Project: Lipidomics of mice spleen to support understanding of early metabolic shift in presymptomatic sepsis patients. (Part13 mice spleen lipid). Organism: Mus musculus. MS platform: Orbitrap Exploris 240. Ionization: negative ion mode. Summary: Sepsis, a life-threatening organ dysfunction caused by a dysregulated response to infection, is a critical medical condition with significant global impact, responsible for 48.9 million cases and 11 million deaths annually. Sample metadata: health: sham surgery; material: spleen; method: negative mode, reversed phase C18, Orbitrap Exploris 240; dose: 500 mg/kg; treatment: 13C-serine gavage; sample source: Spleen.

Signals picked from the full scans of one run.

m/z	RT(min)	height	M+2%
672.005	2.29	4.5e5	64
255.822	2.29	1.6e5	-
661.978	2.29	1.5e5	-
502.137	2.29	1.4e5	-
261.892	2.29	1.2e5	-
663.974	2.30	1.5e5	-
229.874	2.30	1.2e5	-
204.974	2.30	1.1e5	-
209.834	2.30	9.7e4	-
464.314	2.32	2.8e5	-
294.885	2.32	1.6e5	-
593.097	2.34	2.2e5	-
625.952	2.34	1.9e5	-
620.016	2.34	1.8e5	-
665.995	2.34	1.6e5	-
255.770	2.34	1.2e5	-
546.132	2.34	1.2e5	-
610.984	2.35	6.8e5	-
608.987	2.35	6.8e5	-
583.986	2.35	6.6e5	-
645.992	2.35	6.0e5	54
594.014	2.35	5.3e5	-
525.112	2.35	4.9e5	-
627.067	2.35	4.5e5	-
591.137	2.35	4.2e5	-
621.957	2.35	4.2e5	105
551.011	2.35	4.1e5	64
1012.127	2.35	3.7e5	85
628.068	2.35	3.6e5	-
656.021	2.35	3.1e5	-
592.138	2.35	2.9e5	-
201.071	2.35	2.5e5	-
390.077	2.35	1.8e5	-
604.043	2.35	1.7e5	-
949.195	2.35	1.6e5	-
551.148	2.35	1.4e5	-
688.039	2.35	1.3e5	-
533.118	2.36	5.3e5	31
609.988	2.36	4.6e5	-
645.072	2.36	4.2e5	-
